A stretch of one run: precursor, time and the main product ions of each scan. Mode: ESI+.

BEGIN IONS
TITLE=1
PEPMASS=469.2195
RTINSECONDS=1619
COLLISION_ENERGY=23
78.0196 7
98.1273 7
157.1637 7
308.9694 8
362.6979 7
391.9908 7
451.1705 7
469.2194 100
END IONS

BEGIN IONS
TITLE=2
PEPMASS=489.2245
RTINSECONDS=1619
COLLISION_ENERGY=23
61.9524 2
400.9848 2
418.9954 4
438.1298 2
489.2257 100
END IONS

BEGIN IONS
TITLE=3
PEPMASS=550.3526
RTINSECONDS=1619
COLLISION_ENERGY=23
66.3226 79
72.7759 89
73.2058 75
74.1677 81
93.2503 100
128.3103 87
261.7207 77
294.5271 80
346.3398 78
437.1241 84
END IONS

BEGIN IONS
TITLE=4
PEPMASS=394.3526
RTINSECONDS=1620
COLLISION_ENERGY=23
51.9431 55
155.1844 60
187.9806 54
207.8399 67
209.1170 98
394.3503 100
END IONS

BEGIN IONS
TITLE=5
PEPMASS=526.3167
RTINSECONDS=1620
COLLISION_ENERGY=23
74.9414 38
88.9423 40
89.0599 41
133.0861 54
192.7707 42
273.7904 48
301.8052 40
327.2016 100
343.8060 60
348.3455 40
END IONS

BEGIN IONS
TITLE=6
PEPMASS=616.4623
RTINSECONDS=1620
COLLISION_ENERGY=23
89.0598 100
133.0861 70
172.9938 33
177.1122 62
192.1520 32
374.9066 32
558.7410 32
616.4630 41
END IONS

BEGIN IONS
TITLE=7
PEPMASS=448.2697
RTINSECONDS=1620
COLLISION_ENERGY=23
63.9885 70
186.8179 76
396.0751 78
428.7408 64
430.1490 100
END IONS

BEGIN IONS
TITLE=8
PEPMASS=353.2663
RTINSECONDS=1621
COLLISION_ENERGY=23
82.9630 2
214.0204 2
243.7523 2
260.2138 2
353.2663 100
END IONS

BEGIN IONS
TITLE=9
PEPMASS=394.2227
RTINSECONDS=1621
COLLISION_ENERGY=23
65.9188 80
67.8931 84
209.1172 100
END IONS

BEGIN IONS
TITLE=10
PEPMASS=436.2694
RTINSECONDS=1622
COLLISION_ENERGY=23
58.8042 77
60.0154 83
60.4255 74
64.9165 97
72.3611 81
85.0761 79
91.2486 90
107.3787 87
112.4383 72
126.5753 74
127.3837 77
130.5547 89
143.8036 79
181.6285 100
END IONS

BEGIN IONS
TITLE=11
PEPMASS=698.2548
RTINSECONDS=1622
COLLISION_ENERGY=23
80.9477 31
144.1829 34
221.0841 62
225.0435 64
228.0694 32
239.0954 91
284.0663 31
295.1030 83
299.0627 42
353.9991 33
369.1220 100
600.6004 36
END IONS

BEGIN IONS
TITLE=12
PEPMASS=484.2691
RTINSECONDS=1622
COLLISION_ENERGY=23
151.8683 17
203.9965 16
303.0528 15
336.2021 16
467.3579 20
484.2755 100
END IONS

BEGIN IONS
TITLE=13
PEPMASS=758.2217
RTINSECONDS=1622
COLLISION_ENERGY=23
149.0452 9
167.0557 8
184.0734 11
221.0848 10
225.0434 9
239.0948 18
281.0513 25
295.1038 8
299.0618 100
341.0187 14
355.0699 35
359.0290 31
415.0362 31
429.0888 57
503.1073 52
758.2234 4
END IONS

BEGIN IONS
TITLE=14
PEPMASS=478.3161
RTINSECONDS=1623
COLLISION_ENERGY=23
53.9035 70
66.0160 76
80.8978 86
130.8889 83
367.1124 78
415.3244 77
440.1645 100
END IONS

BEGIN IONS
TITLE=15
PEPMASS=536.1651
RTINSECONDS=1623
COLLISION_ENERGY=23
71.0065 17
281.0514 38
299.0613 100
397.8077 15
410.9966 18
415.0369 48
503.1065 32
523.6409 16
528.1205 16
END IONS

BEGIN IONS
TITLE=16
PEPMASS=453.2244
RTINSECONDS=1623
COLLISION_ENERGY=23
70.0057 8
133.9045 8
135.8987 8
183.1595 8
453.2240 100
END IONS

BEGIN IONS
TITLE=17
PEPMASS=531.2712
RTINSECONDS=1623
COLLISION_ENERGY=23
160.0343 6
169.8358 6
294.9121 6
312.2060 8
312.8030 7
319.8202 7
360.9578 6
531.2718 100
END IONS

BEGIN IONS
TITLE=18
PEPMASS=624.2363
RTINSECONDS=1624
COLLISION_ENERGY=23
127.0194 62
239.0950 93
295.1038 100
326.1811 67
369.1217 75
431.0688 61
561.1754 60
END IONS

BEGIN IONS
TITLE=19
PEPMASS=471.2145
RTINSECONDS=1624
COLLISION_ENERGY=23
108.8972 5
111.8895 6
272.2327 6
471.2137 100
END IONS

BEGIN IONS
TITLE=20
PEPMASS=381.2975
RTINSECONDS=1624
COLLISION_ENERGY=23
64.9044 5
381.2978 100
END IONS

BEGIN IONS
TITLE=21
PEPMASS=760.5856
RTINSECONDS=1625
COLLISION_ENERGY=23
149.0451 18
184.0732 100
221.0845 17
225.0437 17
239.0953 22
281.0506 31
283.0496 25
299.0620 76
300.0620 32
301.0591 47
355.0699 21
357.0684 17
360.0294 18
361.0266 28
415.0373 24
417.0343 32
429.0880 17
430.0891 33
431.0866 55
504.1068 22
505.1060 51
760.5846 29
END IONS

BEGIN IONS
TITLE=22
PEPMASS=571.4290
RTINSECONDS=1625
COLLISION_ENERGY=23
133.0857 100
149.7667 74
177.4641 74
235.1638 79
437.7095 77
END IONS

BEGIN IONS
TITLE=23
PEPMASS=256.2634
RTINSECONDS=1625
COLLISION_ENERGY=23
256.2632 100
END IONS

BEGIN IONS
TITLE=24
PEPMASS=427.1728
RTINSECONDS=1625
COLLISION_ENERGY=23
75.0103 5
92.9809 5
134.9710 5
156.8163 5
191.0850 5
267.9296 5
371.2218 9
427.1729 100
END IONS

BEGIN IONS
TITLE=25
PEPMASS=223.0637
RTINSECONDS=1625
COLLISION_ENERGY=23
91.8954 10
115.9599 10
178.0701 11
206.8252 11
223.0636 100
END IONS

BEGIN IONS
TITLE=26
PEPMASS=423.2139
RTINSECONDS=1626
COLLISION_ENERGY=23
55.0686 2
89.8731 2
100.1143 2
133.0857 3
186.9543 2
192.2113 2
423.2140 100
END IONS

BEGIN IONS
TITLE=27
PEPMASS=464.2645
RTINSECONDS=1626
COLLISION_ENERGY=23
72.0928 79
92.9329 100
234.2274 72
398.0952 69
456.0462 79
END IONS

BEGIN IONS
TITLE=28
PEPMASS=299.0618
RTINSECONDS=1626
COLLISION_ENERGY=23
96.9830 27
180.0380 30
225.1276 100
232.1423 31
281.0517 29
299.0610 94
END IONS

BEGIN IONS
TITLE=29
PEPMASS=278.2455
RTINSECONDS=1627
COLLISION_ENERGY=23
149.0233 11
211.0422 6
218.1374 6
224.0195 6
278.2452 100
END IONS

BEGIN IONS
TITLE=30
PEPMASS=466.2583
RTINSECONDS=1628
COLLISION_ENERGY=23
57.0477 93
98.9017 83
188.8698 100
330.6606 83
END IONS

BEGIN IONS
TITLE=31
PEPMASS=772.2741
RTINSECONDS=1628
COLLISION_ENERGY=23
80.9481 60
107.0398 55
184.0733 78
239.0955 100
286.2479 57
295.1031 99
END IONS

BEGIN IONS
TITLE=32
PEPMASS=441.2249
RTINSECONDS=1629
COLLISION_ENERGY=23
73.8835 1
93.9999 1
207.7680 1
321.9761 1
405.4565 1
441.2243 100
END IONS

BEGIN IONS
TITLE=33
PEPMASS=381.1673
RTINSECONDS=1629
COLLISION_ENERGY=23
51.9960 1
82.0652 2
202.0656 3
275.0503 1
381.1674 100
END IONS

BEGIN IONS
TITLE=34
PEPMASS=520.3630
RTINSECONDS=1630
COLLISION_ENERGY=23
61.9211 87
108.8796 80
218.9497 89
444.4330 100
END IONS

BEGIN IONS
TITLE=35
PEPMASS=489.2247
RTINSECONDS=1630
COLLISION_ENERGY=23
53.8959 2
66.0252 2
88.0557 2
161.9730 2
192.2371 2
252.2396 2
418.9959 3
433.2518 3
457.5072 2
489.2253 100
END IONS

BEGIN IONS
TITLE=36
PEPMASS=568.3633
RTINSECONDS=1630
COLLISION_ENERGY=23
72.9425 88
245.7818 90
337.2651 93
472.6752 100
END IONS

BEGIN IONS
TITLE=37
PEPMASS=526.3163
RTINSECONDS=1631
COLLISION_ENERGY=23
87.9969 49
152.1161 38
174.0243 41
327.2008 100
332.0074 40
441.2241 59
END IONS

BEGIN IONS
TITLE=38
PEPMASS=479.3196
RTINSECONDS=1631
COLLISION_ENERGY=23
103.9852 88
147.8662 88
192.9959 90
273.2658 89
324.1194 100
358.8819 96
END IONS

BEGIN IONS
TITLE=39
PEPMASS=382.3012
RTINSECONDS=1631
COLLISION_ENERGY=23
59.0557 6
95.9593 6
101.9189 8
142.1687 8
221.9445 7
243.9773 8
379.7511 7
382.3011 100
END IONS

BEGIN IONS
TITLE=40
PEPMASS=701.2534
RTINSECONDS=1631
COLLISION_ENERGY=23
80.9478 100
91.9790 84
133.0857 94
156.8582 85
231.8565 83
253.7215 94
320.9098 87
355.0729 89
424.3552 93
627.2709 87
663.0743 89
END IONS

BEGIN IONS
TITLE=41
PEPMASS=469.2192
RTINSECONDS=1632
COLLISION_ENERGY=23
70.9085 5
89.1239 7
102.8957 7
120.8747 6
289.0734 7
312.0523 7
345.1658 6
469.2195 100
END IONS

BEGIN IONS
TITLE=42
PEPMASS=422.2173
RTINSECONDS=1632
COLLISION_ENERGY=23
53.2230 96
53.5404 78
55.8498 88
71.4513 88
101.4003 89
103.3150 83
218.6812 100
289.9298 100
END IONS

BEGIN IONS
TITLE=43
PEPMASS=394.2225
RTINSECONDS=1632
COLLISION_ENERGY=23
69.9044 86
88.9782 98
97.0020 83
99.1235 100
103.0669 89
147.1789 89
168.8953 93
END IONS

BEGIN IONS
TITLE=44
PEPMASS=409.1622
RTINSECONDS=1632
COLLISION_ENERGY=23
100.9604 6
113.1474 6
141.1460 6
202.0889 12
207.8677 7
230.1181 6
253.1302 6
266.0975 7
371.1479 7
409.1622 100
END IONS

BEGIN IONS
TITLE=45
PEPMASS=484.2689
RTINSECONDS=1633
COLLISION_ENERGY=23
89.0600 13
99.8728 10
257.2716 11
273.1975 11
282.0131 10
358.9396 12
399.1794 10
407.9801 11
467.3590 12
484.2744 100
END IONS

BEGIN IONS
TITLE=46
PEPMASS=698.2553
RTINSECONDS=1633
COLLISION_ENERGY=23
193.2038 17
204.8249 20
221.0845 56
225.0420 17
229.0966 17
239.0950 74
295.1034 100
369.1225 61
END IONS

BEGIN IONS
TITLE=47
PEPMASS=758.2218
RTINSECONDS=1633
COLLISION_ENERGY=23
149.0451 12
167.0557 10
184.0731 13
221.0847 12
225.0429 11
239.0948 24
281.0511 29
295.1034 9
299.0617 100
341.0187 6
355.0699 45
359.0279 31
415.0366 40
429.0522 4
429.0883 59
503.1069 58
758.2239 8
END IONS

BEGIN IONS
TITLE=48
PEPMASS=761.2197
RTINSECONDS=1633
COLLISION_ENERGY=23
184.0732 100
225.0992 9
239.0958 9
260.2270 6
281.0522 10
282.0532 8
299.0618 28
300.0618 32
301.0601 16
355.0700 9
358.0673 11
400.4559 6
430.0898 9
431.0864 13
432.0869 14
503.1076 8
504.1090 11
505.1064 30
506.1037 38
731.8250 8
761.2181 47
END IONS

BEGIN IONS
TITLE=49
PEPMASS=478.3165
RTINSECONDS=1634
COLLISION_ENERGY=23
100.9391 98
131.8827 100
200.8854 92
442.4834 98
END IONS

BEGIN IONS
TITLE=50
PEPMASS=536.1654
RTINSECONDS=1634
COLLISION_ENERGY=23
56.9308 30
56.9664 26
180.0270 30
281.0509 47
299.0618 100
415.0361 79
503.1082 64
END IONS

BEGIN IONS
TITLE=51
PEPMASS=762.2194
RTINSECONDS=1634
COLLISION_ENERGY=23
80.9479 20
126.1337 20
162.9079 19
184.0733 100
185.0776 36
301.0597 45
356.0700 30
431.0882 30
436.5031 21
505.1068 36
506.1044 26
515.1862 22
577.5199 58
END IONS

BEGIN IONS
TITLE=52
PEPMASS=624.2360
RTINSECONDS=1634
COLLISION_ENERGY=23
219.0285 49
239.0952 77
242.1360 49
295.1042 100
END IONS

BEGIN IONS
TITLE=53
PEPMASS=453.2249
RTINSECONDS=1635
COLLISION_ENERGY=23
59.9671 6
65.0549 7
97.0374 7
191.8000 8
347.2002 7
374.0410 7
453.2241 100
END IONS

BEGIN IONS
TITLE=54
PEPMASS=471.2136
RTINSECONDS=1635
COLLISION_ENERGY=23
62.9514 5
103.0619 4
255.2839 4
316.7258 6
405.3210 6
471.2137 100
END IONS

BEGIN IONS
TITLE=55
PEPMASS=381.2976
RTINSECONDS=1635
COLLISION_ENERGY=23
57.9735 1
88.0773 1
105.9684 1
118.9544 1
199.0535 1
381.2976 100
END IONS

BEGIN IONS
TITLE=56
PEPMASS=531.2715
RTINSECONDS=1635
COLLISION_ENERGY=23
108.1317 7
176.9611 7
198.2521 6
401.3095 7
431.0519 7
463.7321 7
531.2710 100
END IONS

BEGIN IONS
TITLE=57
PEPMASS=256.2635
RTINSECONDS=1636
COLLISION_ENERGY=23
256.2634 100
END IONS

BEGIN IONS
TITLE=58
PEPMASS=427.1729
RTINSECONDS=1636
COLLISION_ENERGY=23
90.8679 4
353.2122 5
371.2220 15
427.1725 100
END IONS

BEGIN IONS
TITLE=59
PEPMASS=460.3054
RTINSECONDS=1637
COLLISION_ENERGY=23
52.0773 89
58.3019 94
70.2555 85
75.6332 85
141.9012 81
198.5627 96
206.2604 91
310.4372 100
END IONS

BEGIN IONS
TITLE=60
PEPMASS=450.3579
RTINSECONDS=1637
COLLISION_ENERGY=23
97.1203 88
146.9444 86
177.0640 85
178.0199 88
213.1135 86
224.2159 96
258.8135 100
END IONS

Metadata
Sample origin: Homo sapiens
MS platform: Thermo Orbitrap Exploris 240
Strain: HFF-hTERT fibroblasts
Treatment: mock infection
Time: 24 hours post infection
Material: cultured fibroblast cells
Sample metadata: sample source: Primary human fibroblast cells (HFF); chromatography: Reversed phase; Phenomenex Kinetex C18 (100 x 2.1mm,2.6um)
Project: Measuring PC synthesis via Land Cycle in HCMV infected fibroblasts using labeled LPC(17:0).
